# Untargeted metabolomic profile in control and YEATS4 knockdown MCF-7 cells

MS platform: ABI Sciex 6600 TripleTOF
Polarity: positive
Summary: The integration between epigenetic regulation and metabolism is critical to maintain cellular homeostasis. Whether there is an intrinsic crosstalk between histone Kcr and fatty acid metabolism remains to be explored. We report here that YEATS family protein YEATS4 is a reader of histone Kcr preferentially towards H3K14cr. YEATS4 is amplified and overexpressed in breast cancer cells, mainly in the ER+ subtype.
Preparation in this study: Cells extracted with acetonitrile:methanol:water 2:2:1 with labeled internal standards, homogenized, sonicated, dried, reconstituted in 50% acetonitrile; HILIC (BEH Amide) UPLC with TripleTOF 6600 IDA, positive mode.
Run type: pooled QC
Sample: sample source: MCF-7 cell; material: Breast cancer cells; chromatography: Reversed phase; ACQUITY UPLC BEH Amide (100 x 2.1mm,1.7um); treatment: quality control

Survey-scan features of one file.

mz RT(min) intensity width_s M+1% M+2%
1092.323 7.87 4.0e3 3 - -
225.214 7.87 2.9e3 13 - -
325.054 7.87 1.9e3 20 - -
955.403 7.88 1.0e4 2 142 -
601.357 7.88 1.0e4 10 48 15
1091.899 7.88 1.0e4 2 - -
849.587 7.88 9.9e3 2 - -
1092.036 7.88 8.7e3 2 - -
808.906 7.88 5.2e3 4 - -
1091.744 7.88 4.3e3 3 - -
179.055 7.88 3.7e3 9 - -
1094.570 7.88 2.4e3 4 - -
562.331 7.88 2.2e3 4 86 -
304.109 7.88 2.2e3 4 - -
394.102 7.89 1.2e4 7 14 -
1027.495 7.89 1.2e4 4 - -
628.374 7.89 1.1e4 2 27 -
1073.238 7.89 7.8e3 5 - -
849.471 7.89 7.5e3 2 - -
1130.040 7.89 4.6e3 4 - -
936.008 7.89 4.4e3 2 83 -
993.039 7.89 4.3e3 2 100 -
1130.233 7.89 3.7e3 2 - -
567.196 7.89 3.3e3 4 - -
1130.343 7.89 3.3e3 4 - -
1075.240 7.89 3.0e3 7 - -
624.342 7.89 2.6e3 2 110 -
372.558 7.89 2.2e3 4 - -
224.083 7.89 2.0e3 11 - -
775.243 7.89 1.8e3 11 53 -
629.184 7.89 1.6e3 5 59 -
815.451 7.90 1.6e4 2 - -
814.784 7.90 1.4e4 2 53 -
878.530 7.90 2.0e3 4 82 -
548.114 7.90 1.6e3 9 60 -
1157.412 7.91 6.0e3 2 - -
942.039 7.91 4.1e3 5 - -
404.042 7.91 4.0e3 16 - -
874.807 7.91 3.5e3 2 - -
83.012 7.91 3.3e3 16 - -
942.285 7.91 2.5e3 3 - -
1074.238 7.92 4.2e3 7 - -
616.190 7.93 4.8e3 6 - -
243.084 7.93 2.1e3 8 - -
977.420 7.93 1.9e3 6 - -
700.419 7.93 1.7e3 3 - -
958.973 7.93 1.6e3 4 108 -
371.622 7.94 3.8e3 2 - -
698.415 7.94 3.5e3 14 - -
136.934 7.94 3.4e3 23 - -
345.092 7.94 3.4e3 15 - -
612.155 7.94 2.5e3 16 - -
282.051 7.94 2.3e3 4 - -
87.102 7.94 2.0e3 5 - -
496.279 7.94 1.7e3 2 - -
691.101 7.94 1.5e3 9 - -
807.463 7.96 1.6e4 2 90 -
927.257 7.96 1.5e4 3 - -
927.131 7.96 1.1e4 3 - -
896.152 7.96 5.6e3 2 - -
927.890 7.96 5.2e3 2 - -
742.234 7.96 3.4e3 3 51 -
289.061 7.96 1.8e3 11 - -
1063.011 7.96 1.8e3 2 - -
629.177 7.96 1.5e3 7 - -
824.562 7.97 6.3e3 3 - -
797.835 7.97 4.6e3 3 - -
180.095 7.97 4.3e3 4 - -
222.038 7.97 3.0e3 11 - -
332.577 7.97 2.9e3 9 - -
225.218 7.97 2.7e3 11 - -
349.085 7.97 2.5e3 14 - -
1059.296 7.97 2.5e3 3 - -
258.119 7.98 1.1e4 21 - -
925.075 7.98 5.5e3 3 - -
309.106 7.98 4.3e3 14 - -
924.879 7.98 4.0e3 3 - -
140.006 7.98 3.2e3 95 - -
992.407 7.98 2.4e3 5 55 -
798.038 7.98 1.9e3 4 - -
568.159 7.98 1.7e3 9 - -
264.059 7.99 7.8e3 33 - -
779.760 7.99 4.8e3 3 - -
444.049 7.99 4.0e3 20 - -
932.511 7.99 3.4e3 3 - -
771.397 7.99 3.1e3 3 - -
978.388 7.99 2.8e3 3 - -
770.901 7.99 2.0e3 4 - -
874.553 7.99 1.8e3 4 - -
863.590 8.00 1.5e4 3 153 -
1110.196 8.00 1.5e4 3 - -
972.041 8.00 1.4e4 3 - -
777.537 8.00 1.2e4 2 - -
1110.341 8.00 1.1e4 3 - -
1110.482 8.00 1.0e4 4 - -
864.151 8.00 9.0e3 3 - -
972.175 8.00 8.2e3 3 - -
1110.052 8.00 8.1e3 3 - -
1110.621 8.00 6.3e3 3 - -
974.287 8.00 5.5e3 3 64 -
974.164 8.00 5.3e3 3 98 -
1113.474 8.00 5.0e3 3 - -
1110.771 8.00 4.9e3 4 - -
286.099 8.00 4.9e3 17 - -
1113.329 8.00 4.5e3 2 - -
1109.908 8.00 3.3e3 2 78 -
509.024 8.00 3.1e3 11 - -
925.480 8.00 2.9e3 3 - -
1113.620 8.00 2.9e3 2 - -
245.066 8.00 2.8e3 18 - -
306.090 8.00 2.8e3 11 - -
342.028 8.00 2.7e3 6 - -
974.050 8.00 2.5e3 4 - -
310.098 8.00 2.0e3 12 - -
327.020 8.00 2.0e3 17 - -
246.188 8.00 1.6e3 3 - -
558.311 8.00 1.5e3 3 - -
971.293 8.01 1.2e4 3 - -
701.086 8.01 9.3e3 3 83 -
1036.559 8.01 8.3e3 3 - -
484.995 8.01 4.3e3 15 22 -
1113.758 8.01 3.8e3 4 - -
526.567 8.01 3.7e3 2 - -
502.023 8.01 2.5e3 14 - -
999.534 8.01 1.8e3 4 - -
702.082 8.01 1.8e3 3 - -
778.417 8.01 1.6e3 4 - -
681.374 8.02 9.0e3 3 19 -
205.162 8.02 7.3e3 8 - -
526.315 8.02 6.9e3 3 - -
1018.294 8.02 5.1e3 3 - -
901.483 8.02 3.9e3 3 - -
908.163 8.02 3.7e3 3 134 -
718.073 8.02 2.5e3 3 - -
974.927 8.02 1.9e3 3 - -
329.022 8.02 1.8e3 4 - -
176.967 8.02 1.8e3 10 - -
516.341 8.02 1.7e3 8 - -
681.621 8.03 1.2e4 3 49 -
901.823 8.03 2.4e3 3 - -
1054.018 8.03 1.8e3 2 - -
888.164 8.03 1.7e3 8 - -
366.037 8.03 1.6e3 7 - -
954.253 8.04 7.0e3 2 - -
953.498 8.04 5.8e3 3 130 -
820.447 8.04 4.1e3 3 - -
820.695 8.04 3.9e3 3 - -
825.122 8.04 3.7e3 2 - -
258.672 8.04 3.3e3 8 - -
825.450 8.04 1.9e3 2 - -
826.196 8.04 1.7e3 3 - -
991.277 8.05 8.0e3 4 - -
248.104 8.05 2.8e3 4 - -
1002.368 8.05 1.8e3 3 - -
307.097 8.06 1.6e4 8 - -
340.042 8.06 7.4e3 11 - -
134.031 8.06 3.7e3 33 - -
459.636 8.06 2.8e3 3 - -
870.342 8.06 2.2e3 4 60 -
892.330 8.06 2.1e3 5 - -
158.957 8.06 2.1e3 3 - -
1002.766 8.06 1.7e3 4 - -
887.375 8.06 1.6e3 4 - -
835.305 8.07 1.6e3 3 122 -
240.180 8.08 5.0e3 5 - -
351.252 8.08 4.9e3 4 21 -
369.264 8.08 4.1e3 4 28 -
474.072 8.08 2.5e3 16 - -
846.347 8.08 1.8e3 3 - -
70.067 8.09 5.1e3 74 - -
712.724 8.09 3.6e3 3 - -
188.146 8.09 2.1e3 4 - -
197.108 8.09 1.9e3 2 - -
341.015 8.09 1.9e3 11 - -
1054.427 8.10 5.5e3 3 - -
1057.443 8.10 5.3e3 5 - -
1057.096 8.10 4.3e3 3 113 -
224.087 8.10 2.1e3 27 - -
310.212 8.10 2.0e3 9 - -
574.519 8.11 1.2e4 3 - -
717.648 8.11 1.1e4 3 - -
718.396 8.11 7.8e3 3 - -
574.718 8.11 7.3e3 3 - -
956.526 8.11 6.3e3 3 146 -
574.919 8.11 6.1e3 3 - -
574.318 8.11 5.8e3 3 - -
932.095 8.11 3.7e3 3 - -
878.694 8.11 2.9e3 5 - -
530.008 8.11 1.6e3 6 - -
1121.781 8.13 8.3e3 2 - -
991.038 8.13 5.1e3 5 - -
1054.232 8.13 3.0e3 6 - -
282.053 8.13 1.8e3 12 - -
1057.699 8.16 5.7e3 3 - -
1057.822 8.16 3.3e3 7 - -
795.473 8.16 2.6e3 3 30 -
127.102 8.16 1.7e3 10 - -
587.621 8.17 7.0e3 2 - -
1057.572 8.17 3.9e3 4 73 -
1057.945 8.17 2.9e3 5 - -
158.956 8.17 2.7e3 8 - -
628.602 8.17 2.4e3 3 - -
349.086 8.17 1.9e3 35 - -
706.113 8.18 1.2e4 4 - -
706.256 8.18 1.1e4 4 - -
706.399 8.18 9.5e3 3 - -
823.631 8.18 9.2e3 4 58 -
685.054 8.18 8.7e3 3 95 -
618.102 8.18 8.3e3 3 - -
685.218 8.18 8.3e3 3 45 -
617.975 8.18 7.0e3 4 - -
705.970 8.18 6.4e3 4 - -
822.065 8.18 6.4e3 3 - -
618.226 8.18 6.1e3 3 - -
822.265 8.18 5.0e3 4 - -
685.556 8.18 4.6e3 3 - -
1027.333 8.18 4.5e3 3 - -
821.860 8.18 4.5e3 3 - -
587.475 8.18 4.5e3 3 - -
684.887 8.18 3.5e3 3 - -
1027.077 8.18 2.5e3 4 103 -
1027.831 8.18 2.5e3 3 - -
821.663 8.18 2.1e3 3 - -
744.432 8.18 2.0e3 3 - -
587.761 8.18 1.9e3 3 - -
594.137 8.18 1.7e3 4 - -
236.936 8.18 1.7e3 6 - -
831.786 8.19 1.4e4 5 51 -
831.624 8.19 1.1e4 5 131 -
997.943 8.19 7.0e3 5 18 -
997.746 8.19 6.1e3 5 19 -
823.469 8.19 6.0e3 3 143 -
988.155 8.19 5.7e3 3 - -
988.352 8.19 5.3e3 5 - -
706.540 8.19 5.2e3 4 - -
617.850 8.19 5.2e3 4 83 -
998.547 8.19 5.1e3 3 - -
617.728 8.19 4.8e3 4 - -
587.332 8.19 3.6e3 3 - -
706.686 8.19 3.5e3 3 - -
844.291 8.19 3.0e3 3 71 -
1013.144 8.19 2.8e3 5 - -
857.456 8.19 2.8e3 3 106 -
823.298 8.19 2.7e3 3 - -
715.387 8.19 2.6e3 5 - -
822.463 8.19 2.5e3 4 - -
841.126 8.19 2.5e3 3 80 -
330.086 8.19 2.4e3 21 - -
1013.543 8.19 2.3e3 3 - -
1109.142 8.19 2.3e3 4 90 -
721.396 8.19 2.1e3 3 - -
834.289 8.19 2.0e3 6 144 -
1001.140 8.19 2.0e3 5 59 -
734.962 8.19 1.7e3 4 - -
1012.942 8.19 1.7e3 4 - -
715.818 8.19 1.7e3 5 - -
987.755 8.19 1.7e3 3 - -
835.126 8.19 1.6e3 5 159 -
994.154 8.20 1.5e4 5 - -
993.148 8.20 1.3e4 3 - -
710.681 8.20 1.2e4 4 - -
621.095 8.20 9.9e3 3 16 -
832.124 8.20 9.7e3 5 - -
621.845 8.20 8.3e3 4 - -
883.524 8.20 7.8e3 4 - -
736.101 8.20 7.2e3 4 78 -
998.346 8.20 6.6e3 3 - -
1103.901 8.20 6.5e3 3 70 -
998.145 8.20 6.2e3 5 - -
988.359 8.20 5.4e3 5 - -
883.726 8.20 5.0e3 3 - -
1103.646 8.20 4.4e3 3 110 -
621.974 8.20 4.3e3 4 - -
834.452 8.20 3.9e3 5 50 -
705.823 8.20 3.9e3 3 - -
844.453 8.20 3.6e3 5 - -
887.919 8.20 3.5e3 5 - -
888.116 8.20 3.3e3 4 - -
850.946 8.20 3.2e3 3 - -
735.102 8.20 3.1e3 3 - -
735.248 8.20 2.9e3 3 - -
997.540 8.20 2.9e3 5 - -
834.786 8.20 2.4e3 6 81 -
830.629 8.20 2.4e3 5 96 -
883.918 8.20 2.3e3 5 - -
720.964 8.20 2.1e3 3 - -
1103.404 8.20 2.1e3 3 - -
739.931 8.20 2.0e3 4 - -
715.676 8.20 1.9e3 5 - -
1001.343 8.20 1.8e3 4 - -
835.786 8.20 1.8e3 3 - -
697.675 8.20 1.8e3 3 - -
721.107 8.20 1.7e3 3 - -
712.961 8.20 1.6e3 5 - -
883.125 8.21 8.4e3 4 32 -
883.320 8.21 6.8e3 5 - -
736.268 8.21 6.4e3 4 - -
887.720 8.21 4.1e3 4 - -
887.518 8.21 4.1e3 5 - -
832.455 8.21 3.3e3 5 - -
830.791 8.21 2.9e3 3 - -
739.765 8.21 2.5e3 3 91 -
882.915 8.21 2.5e3 4 - -
735.934 8.21 2.3e3 3 - -
1013.346 8.21 2.3e3 5 - -
857.284 8.21 2.1e3 4 110 -
631.377 8.21 2.1e3 4 - -
844.629 8.21 1.9e3 5 - -
831.128 8.21 1.8e3 3 215 -
840.956 8.21 1.7e3 3 147 -
1054.388 8.22 6.0e3 3 46 -
712.396 8.22 3.5e3 5 - -
1032.407 8.22 3.4e3 3 - -
631.228 8.22 2.1e3 4 - -
631.092 8.22 2.1e3 3 - -
1049.431 8.22 2.0e3 3 - -
1109.389 8.22 1.9e3 5 - -
796.451 8.22 1.7e3 3 - -
1001.944 8.22 1.6e3 3 - -
189.141 8.23 5.8e3 9 - -
663.716 8.23 2.4e3 3 - -
796.255 8.23 2.2e3 3 - -
663.547 8.23 1.9e3 3 97 -
578.453 8.23 1.7e3 3 - -
358.199 8.24 1.5e4 9 17 -
129.106 8.24 2.6e3 9 - -
711.965 8.24 2.0e3 5 - -
279.696 8.24 1.8e3 13 - -
188.145 8.27 1.6e3 6 - -
1170.464 8.30 6.1e3 2 - -
1175.423 8.30 4.6e3 3 - -
128.074 8.30 3.8e3 49 - -
570.830 8.30 2.3e3 4 45 -
570.579 8.30 2.3e3 3 74 -
401.158 8.31 2.1e3 37 22 -
250.103 8.33 3.8e3 44 - -
284.043 8.34 2.3e3 41 13 -
364.215 8.35 4.8e3 4 41 -
886.373 8.35 1.9e3 3 54 -
176.128 8.37 1.3e4 77 - -
116.074 8.37 8.5e3 74 - -
400.163 8.39 5.8e3 57 - -
521.340 8.41 3.1e3 11 62 -
487.233 8.41 2.2e3 7 - -
298.108 8.41 1.8e3 21 16 -
347.895 8.41 1.7e3 12 45 -
425.060 8.42 1.6e3 35 - -
671.030 8.43 2.3e3 3 100 -
230.644 8.43 1.6e3 5 - -
373.258 8.47 3.1e3 7 26 -
403.216 8.47 2.4e3 9 23 -
260.207 8.48 1.5e4 6 15 -
273.663 8.50 2.4e3 4 27 -
72.083 8.51 8.5e3 6 5 -
779.735 8.52 8.4e3 4 - -
779.553 8.52 7.2e3 6 - -
857.408 8.52 5.3e3 5 - -
659.775 8.52 4.5e3 6 - -
1071.512 8.52 3.6e3 7 - -
779.916 8.52 2.9e3 8 - -
857.808 8.52 2.5e3 5 - -
714.674 8.53 1.0e4 6 - -
714.843 8.53 9.2e3 5 - -
779.644 8.53 6.7e3 7 - -
952.674 8.53 6.2e3 5 - -
952.563 8.53 5.9e3 5 - -
1071.634 8.53 5.3e3 4 - -
952.450 8.53 5.2e3 5 96 -
715.008 8.53 4.1e3 5 - -
1071.386 8.53 3.8e3 5 82 -
716.589 8.53 3.6e3 6 - -
859.605 8.53 3.5e3 4 - -
659.931 8.53 3.3e3 6 - -
1071.253 8.53 3.0e3 4 141 -
1074.379 8.53 2.7e3 5 - -
955.231 8.53 2.7e3 6 - -
1074.131 8.53 2.6e3 4 81 -
716.757 8.53 2.6e3 5 - -
953.009 8.53 2.5e3 5 - -
859.908 8.53 2.0e3 6 - -
1072.007 8.53 1.9e3 5 - -
715.174 8.53 1.7e3 5 - -
781.552 8.54 3.4e3 6 - -
859.807 8.54 3.2e3 4 - -
955.005 8.54 3.0e3 6 - -
1074.260 8.54 2.3e3 6 - -
954.782 8.54 1.7e3 6 191 -
1077.131 8.54 1.6e3 4 - -
179.134 8.56 6.8e3 6 20 -
952.898 8.56 3.0e3 7 - -
225.215 8.58 2.8e3 97 - -
230.194 8.58 2.1e3 8 17 -
485.327 8.60 9.2e3 5 23 -
234.654 8.60 2.2e3 5 29 -
244.169 8.61 2.6e3 5 17 -
170.099 8.63 1.3e4 82 - -
158.097 8.63 5.6e3 77 - -
343.247 8.63 3.5e3 9 23 -
298.199 8.64 1.5e4 15 15 -
185.636 8.66 2.3e3 7 - -
